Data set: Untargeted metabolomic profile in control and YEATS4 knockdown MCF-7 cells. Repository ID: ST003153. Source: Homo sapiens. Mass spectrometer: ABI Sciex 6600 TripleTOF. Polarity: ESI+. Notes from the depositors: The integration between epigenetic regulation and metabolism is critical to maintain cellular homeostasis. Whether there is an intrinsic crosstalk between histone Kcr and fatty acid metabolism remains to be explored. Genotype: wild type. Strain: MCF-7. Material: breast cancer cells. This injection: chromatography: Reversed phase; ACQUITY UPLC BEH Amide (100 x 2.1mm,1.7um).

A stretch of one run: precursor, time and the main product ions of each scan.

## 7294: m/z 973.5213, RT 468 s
peak_mz	height
140.845	72
184.076	227
293.902	72
308.114	72
316.164	72
367.157	72
405.178	72
588.359	72
608.034	72
649.133	72
666.166	108
712.102	338
733.042	72
852.133	72
865.423	72
876.047	72
956.237	248
973.524	999

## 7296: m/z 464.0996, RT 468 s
peak_mz	height
252.086	999

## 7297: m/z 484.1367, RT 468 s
peak_mz	height
84.015	72
130.052	217
131.052	145
177.036	362
179.054	290
199.079	145
209.011	217
211.029	217
216.902	145
231.047	387
235.027	290
252.086	951
257.088	145
298.061	145
355.086	999
409.102	217
442.971	145
464.097	145

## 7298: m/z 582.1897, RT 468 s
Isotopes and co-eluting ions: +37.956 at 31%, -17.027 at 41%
peak_mz	height
99.055	72
127.848	72
150.054	72
177.036	72
184.078	143
192.156	143
231.053	143
265.036	143
308.117	143
340.079	143
355.086	445
436.118	286
453.154	215
484.139	286
490.129	143
564.198	143
565.163	215
582.189	999

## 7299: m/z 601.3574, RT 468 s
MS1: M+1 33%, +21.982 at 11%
peak_mz	height
70.067	82
98.064	82
184.082	82
195.129	41
195.987	41
213.129	205
229.120	41
241.303	41
244.106	41
280.226	41
291.201	41
292.175	41
307.323	41
310.187	164
407.245	999
503.094	82
504.302	205
601.364	957

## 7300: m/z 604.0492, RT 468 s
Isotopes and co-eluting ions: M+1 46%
peak_mz	height
59.040	200
103.004	200
130.890	200
136.066	999
146.964	200
174.984	200
184.082	400
232.091	200
310.190	200
386.393	200
407.251	599
410.061	200
431.382	200
454.917	200
490.020	400
506.056	200
508.033	400
601.354	799

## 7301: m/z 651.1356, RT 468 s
peak_mz	height
129.110	21
169.096	42
184.080	42
189.185	21
210.837	21
234.288	21
237.043	21
318.048	21
344.048	63
346.048	42
378.038	63
379.367	21
393.046	21
419.051	21
522.092	135
576.108	42
633.117	150
651.129	999

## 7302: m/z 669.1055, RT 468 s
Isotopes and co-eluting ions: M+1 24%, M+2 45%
peak_mz	height
86.098	26
129.108	26
142.140	26
159.885	26
184.084	131
206.067	52
212.059	26
266.952	52
320.972	52
362.027	52
364.022	79
395.994	175
437.031	52
540.067	79
594.069	173
633.131	52
651.140	130
669.107	999

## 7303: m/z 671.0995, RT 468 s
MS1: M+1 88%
peak_mz	height
184.078	138
190.091	69
231.047	69
236.155	69
322.957	138
364.030	138
366.008	138
367.149	138
379.981	138
396.000	138
397.999	207
541.066	138
542.054	277
596.082	207
651.097	138
662.334	138
669.125	138
671.090	999

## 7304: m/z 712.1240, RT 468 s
peak_mz	height
70.049	114
97.030	114
118.909	114
128.010	114
151.900	114
179.054	342
199.088	114
215.145	114
217.134	114
226.124	114
227.114	114
233.059	114
244.930	114
245.066	114
308.099	999
614.197	228
671.112	228
712.128	228

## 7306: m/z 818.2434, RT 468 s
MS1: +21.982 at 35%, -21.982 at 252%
peak_mz	height
41.008	20
70.067	41
134.109	20
136.068	61
136.818	20
184.080	195
206.057	254
232.091	61
410.044	61
490.014	61
506.078	41
508.014	232
604.052	503
622.052	134
635.155	61
689.214	41
744.114	61
818.249	999

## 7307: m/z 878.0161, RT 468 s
peak_mz	height
70.066	212
86.099	212
184.084	212
214.121	212
245.134	212
373.190	319
374.203	212
384.242	212
520.280	212
717.919	531
718.420	319
746.474	619
747.461	319
767.461	319
803.466	319
817.747	319
818.241	999
878.008	531

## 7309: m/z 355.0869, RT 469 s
peak_mz	height
55.001	500
130.050	999
131.049	999
162.033	500
177.012	500
197.016	500
209.816	428
209.947	428
211.127	428
214.858	428
215.823	428
216.183	428
218.092	500
232.733	500
235.035	500
236.855	500
285.207	500
347.304	500

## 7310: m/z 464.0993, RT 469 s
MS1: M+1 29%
peak_mz	height
252.083	999

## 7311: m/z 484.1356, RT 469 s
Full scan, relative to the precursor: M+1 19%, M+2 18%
peak_mz	height
99.058	40
130.055	152
131.052	54
145.061	67
162.024	40
177.036	320
179.052	131
199.083	54
209.011	162
211.027	231
231.049	447
235.029	194
252.083	359
288.079	40
298.068	40
355.086	999
409.102	208
464.115	40

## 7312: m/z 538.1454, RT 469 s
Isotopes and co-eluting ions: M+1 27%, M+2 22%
peak_mz	height
99.869	43
100.035	43
129.105	87
145.064	43
177.048	87
187.063	87
199.079	87
231.051	999
235.031	87
265.042	216
281.067	130
283.057	130
322.073	87
355.089	216
409.105	323
417.066	87
484.133	130
520.248	87

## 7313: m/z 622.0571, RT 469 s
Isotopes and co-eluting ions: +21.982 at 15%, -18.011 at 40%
peak_mz	height
58.922	135
116.090	135
136.066	889
159.086	271
200.913	135
226.160	135
230.125	406
231.053	271
232.114	135
281.072	135
313.182	135
331.189	135
410.035	271
460.263	271
507.767	406
508.024	999
538.154	406
604.045	406

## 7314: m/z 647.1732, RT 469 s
peak_mz	height
184.078	999
389.044	83
508.021	55
518.112	83
647.169	55

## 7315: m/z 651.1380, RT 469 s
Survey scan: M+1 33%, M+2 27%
peak_mz	height
184.088	16
217.978	8
229.957	8
230.857	8
231.053	16
265.880	8
283.712	8
288.067	8
344.048	16
346.048	24
378.033	24
419.048	16
522.086	117
576.074	24
594.117	16
633.124	54
634.083	16
651.133	999

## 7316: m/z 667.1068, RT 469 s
peak_mz	height
184.070	68
288.079	113
290.091	45
328.033	68
360.013	90
362.021	90
375.981	45
393.997	113
435.029	113
520.052	45
522.089	45
538.060	112
574.048	45
576.182	45
592.064	90
649.094	176
651.147	237
667.109	999

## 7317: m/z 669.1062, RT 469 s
peak_mz	height
184.082	35
185.079	23
231.060	35
260.990	35
274.117	23
288.079	35
320.955	78
362.016	35
364.024	68
377.986	35
396.000	181
411.012	35
437.013	46
540.060	103
594.073	116
651.093	74
667.109	58
669.103	999

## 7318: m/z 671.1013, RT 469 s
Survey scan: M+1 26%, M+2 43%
peak_mz	height
180.917	58
290.985	58
322.969	58
366.025	116
380.000	58
396.000	87
397.996	182
413.009	58
439.040	58
540.067	87
542.051	274
542.175	116
596.072	116
651.090	116
653.103	87
669.118	172
669.383	87
671.108	999

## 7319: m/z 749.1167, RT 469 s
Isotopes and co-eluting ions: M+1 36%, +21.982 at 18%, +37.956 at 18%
peak_mz	height
366.014	50
397.985	50
633.131	50
651.133	999
671.112	126

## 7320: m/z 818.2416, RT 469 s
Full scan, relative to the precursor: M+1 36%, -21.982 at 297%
peak_mz	height
104.111	32
156.027	32
184.080	151
206.061	420
337.405	32
635.180	63
651.144	95
689.195	47
800.211	32
818.237	999

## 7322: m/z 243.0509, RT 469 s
peak_mz	height
70.067	666
74.028	333
76.027	333
82.067	999
84.046	666
85.078	333
112.110	666
116.078	333
125.005	333
128.079	666
137.099	333
167.012	333
172.826	333
180.105	333
184.074	333
197.065	333
223.118	333
226.189	666

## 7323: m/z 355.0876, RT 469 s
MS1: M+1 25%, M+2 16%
peak_mz	height
99.062	333
130.058	666
131.051	333
162.021	333
163.040	666
170.833	333
177.044	999
179.058	666
184.998	333
227.048	285
228.004	285
228.812	285
230.855	285
234.913	285
235.044	333
236.090	285
236.978	285
351.763	333

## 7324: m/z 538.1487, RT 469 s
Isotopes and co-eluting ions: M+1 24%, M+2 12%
peak_mz	height
132.105	47
147.075	47
155.086	95
177.050	47
191.232	47
199.081	189
211.033	95
231.049	999
265.040	236
281.064	95
283.061	95
300.707	95
308.104	142
322.068	142
328.970	95
381.088	95
409.099	407
538.151	808

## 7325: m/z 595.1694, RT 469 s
peak_mz	height
63.018	138
73.945	69
180.925	69
181.066	69
184.086	69
193.188	69
199.081	138
207.045	69
211.031	69
219.004	69
226.088	69
231.064	69
288.082	276
340.087	138
409.099	138
466.133	344
538.171	138
595.173	999

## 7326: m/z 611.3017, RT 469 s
peak_mz	height
50.049	66
70.065	66
72.082	66
74.879	66
86.107	66
105.885	66
147.066	66
177.042	131
184.082	999
201.826	66
221.091	131
281.064	131
355.081	197
356.094	197
363.084	131
421.122	131
487.128	131
595.163	197

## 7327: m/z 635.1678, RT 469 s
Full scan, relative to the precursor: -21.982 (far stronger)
peak_mz	height
278.085	12
362.056	34
377.069	53
506.122	304
617.157	49
635.166	999

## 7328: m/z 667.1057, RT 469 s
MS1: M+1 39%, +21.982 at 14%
peak_mz	height
163.065	44
184.078	44
231.049	66
256.104	44
288.072	66
288.714	44
308.109	44
360.011	138
362.048	88
377.074	66
394.005	172
435.029	44
506.116	226
538.063	88
592.081	110
635.170	999
649.101	66
667.098	690

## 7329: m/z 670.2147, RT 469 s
peak_mz	height
184.091	153
231.053	153
235.035	153
266.952	153
289.988	153
298.061	153
355.081	153
362.003	153
365.030	153
396.002	153
396.999	381
466.124	229
484.133	153
541.164	561
595.170	419
652.102	153
667.102	305
670.216	999

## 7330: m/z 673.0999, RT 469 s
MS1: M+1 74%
peak_mz	height
59.034	44
60.068	44
120.987	44
129.106	88
184.067	44
197.016	44
206.206	44
233.053	88
366.019	132
399.984	132
441.033	88
541.164	132
544.055	88
598.056	88
655.105	88
670.103	175
670.395	88
673.108	999

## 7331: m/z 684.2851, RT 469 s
peak_mz	height
85.029	121
127.040	61
137.183	61
145.054	121
147.063	61
163.065	516
190.993	61
191.802	61
201.118	61
221.093	121
281.055	121
289.101	121
325.130	999
341.034	121
370.764	121
429.111	376
484.133	121
613.205	121

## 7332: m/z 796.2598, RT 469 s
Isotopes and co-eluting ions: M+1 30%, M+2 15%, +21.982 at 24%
peak_mz	height
184.080	999

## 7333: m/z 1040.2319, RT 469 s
peak_mz	height
86.099	51
184.080	999
484.139	77
613.198	747
614.190	51
834.226	51

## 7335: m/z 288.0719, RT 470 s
peak_mz	height
47.933	500
55.911	999
105.002	500
108.894	500
110.070	999
119.090	500
136.072	500
142.098	500
156.083	500
168.964	500
169.087	500
185.042	999
223.129	500
225.896	999
226.088	999
226.286	999
226.968	999
228.990	999

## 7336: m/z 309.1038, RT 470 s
peak_mz	height
58.998	73
68.050	73
76.023	999
77.028	146
78.019	73
84.045	917
85.051	237
109.057	73
116.021	73
117.027	146
126.063	73
130.052	182
143.048	109
144.011	146
145.016	146
162.026	146
163.035	146
234.064	109

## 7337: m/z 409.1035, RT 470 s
peak_mz	height
47.015	500
51.064	500
76.023	500
84.045	999
85.049	500
88.025	999
185.042	500
203.034	500
231.053	999
234.051	500
243.285	428
244.149	428
289.338	500
300.068	500
315.072	500
322.113	500
349.126	500
391.081	500

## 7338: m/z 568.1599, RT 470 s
peak_mz	height
88.960	84
89.885	84
136.041	167
177.036	957
193.067	167
211.076	251
231.051	563
243.053	418
245.073	167
271.033	167
306.089	167
318.073	167
346.058	167
403.101	167
421.099	999
431.925	167
475.108	418
550.146	334

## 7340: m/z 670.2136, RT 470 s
peak_mz	height
211.027	41
231.053	103
355.091	999
409.105	151
484.142	492
538.151	318
595.183	143
613.183	414

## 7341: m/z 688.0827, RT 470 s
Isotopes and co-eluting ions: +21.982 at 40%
peak_mz	height
53.969	62
90.875	62
98.063	62
108.052	62
120.085	62
126.060	124
150.061	186
163.056	62
168.071	248
182.005	62
184.082	124
186.082	62
248.036	124
266.054	310
284.062	999
448.165	124
670.230	124
688.081	124

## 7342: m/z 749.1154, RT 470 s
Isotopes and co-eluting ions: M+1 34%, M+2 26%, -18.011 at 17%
peak_mz	height
184.078	42
284.069	42
633.120	42
651.132	999

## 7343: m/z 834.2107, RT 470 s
peak_mz	height
70.067	90
104.111	90
184.080	225
196.850	45
222.036	356
261.124	135
268.937	90
282.057	90
355.094	90
429.111	90
589.283	90
614.203	90
650.559	90
651.132	377
665.128	90
740.357	90
816.175	90
834.205	999

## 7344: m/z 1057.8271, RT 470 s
peak_mz	height
459.189	43
564.288	43
613.180	43
620.832	43
631.349	43
671.348	43
755.407	72
755.914	57
834.193	57
1054.235	72
1054.426	96
1054.627	104
1055.330	57
1055.453	72
1055.563	72
1055.700	72
1055.947	57
1057.815	999

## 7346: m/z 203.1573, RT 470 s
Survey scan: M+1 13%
peak_mz	height
46.067	196
70.068	999
71.061	287
88.090	154
116.073	150
158.135	101

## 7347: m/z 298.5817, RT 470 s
peak_mz	height
46.065	146
52.064	146
70.069	999
71.066	291
71.921	146
72.082	291
84.046	291
85.006	146
88.087	291
101.014	146
104.069	146
125.000	146
127.991	146
136.069	146
136.933	146
140.956	146
141.951	146
158.139	291

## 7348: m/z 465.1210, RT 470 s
peak_mz	height
162.085	79
252.079	369
253.081	999

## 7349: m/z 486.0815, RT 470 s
peak_mz	height
136.066	954
138.050	191
139.051	191
141.077	191
145.057	191
150.945	191
177.038	381
184.080	381
213.024	381
233.048	572
237.037	381
252.083	381
253.097	572
265.074	572
274.066	763
293.074	381
348.090	381
357.086	999

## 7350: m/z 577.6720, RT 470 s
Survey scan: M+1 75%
peak_mz	height
70.069	149
72.081	298
84.087	149
86.099	298
89.078	149
119.010	149
179.033	149
184.084	446
244.176	999
245.176	298
371.744	446
378.029	298
385.741	298
428.069	298
447.252	298
470.153	298
558.324	446
577.677	744

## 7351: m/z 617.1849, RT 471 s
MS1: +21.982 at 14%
peak_mz	height
179.045	136
231.051	205
233.048	341
356.090	136
357.091	341
358.088	418
359.091	999
389.141	136
410.112	136
411.097	136
412.100	136
413.100	531
424.101	136
488.136	798
542.148	486
577.673	382
599.173	273
617.185	960

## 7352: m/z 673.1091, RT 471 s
peak_mz	height
70.068	87
101.054	87
132.941	87
173.927	87
183.967	87
186.095	87
235.033	87
249.806	87
358.080	175
487.140	175
488.136	349
542.152	175
544.074	175
598.070	175
616.152	175
617.188	175
655.076	175
673.100	999

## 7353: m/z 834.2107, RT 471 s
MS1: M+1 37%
peak_mz	height
136.089	200
174.064	200
183.006	200
184.074	400
187.153	200
188.932	200
201.140	200
214.084	200
222.042	999
226.124	200
242.127	200
250.157	200
269.813	200
353.991	200
355.068	200
357.083	200
665.164	400
816.207	400

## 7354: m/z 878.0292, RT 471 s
peak_mz	height
70.066	400
217.144	599
245.141	400
262.994	400
352.145	599
373.206	599
413.780	400
502.334	400
544.510	400
574.347	400
633.371	400
689.394	400
709.415	400
717.934	799
718.438	400
746.465	999
747.049	400
834.217	799

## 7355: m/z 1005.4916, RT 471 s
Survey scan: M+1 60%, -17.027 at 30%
peak_mz	height
281.816	43
307.121	43
307.954	43
345.329	43
346.414	43
766.651	86
845.768	86
878.265	86
933.290	86
933.565	172
933.797	86
934.063	129
934.304	86
958.058	86
958.328	129
958.580	268
967.949	86
1005.493	999

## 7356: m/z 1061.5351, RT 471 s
peak_mz	height
50.053	138
263.890	138
508.064	69
509.513	69
510.862	69
513.025	69
519.664	69
524.262	69
526.178	69
527.410	69
529.290	69
635.162	345
974.799	138
998.336	138
1005.507	345
1017.808	138
1018.521	138
1061.544	999

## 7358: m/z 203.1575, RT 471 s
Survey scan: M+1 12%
peak_mz	height
46.066	87
70.068	999
71.062	316
72.082	45
88.090	210
116.074	128
158.136	97

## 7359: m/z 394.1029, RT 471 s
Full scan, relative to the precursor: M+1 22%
peak_mz	height
70.067	261
71.067	54
86.038	81
97.054	472
116.071	54
140.059	54
158.130	54
182.081	999
221.231	54
309.072	135
394.100	108

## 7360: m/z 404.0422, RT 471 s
peak_mz	height
97.033	44
112.054	999
182.077	89
309.079	44
394.117	44

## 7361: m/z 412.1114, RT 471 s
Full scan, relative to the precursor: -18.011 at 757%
peak_mz	height
49.016	250
84.047	250
84.955	250
97.033	250
102.054	250
112.055	500
123.057	749
127.061	250
136.066	999
140.055	500
159.205	250
166.042	500
170.081	250
176.806	250
177.809	250
178.017	250
179.058	250
300.017	500
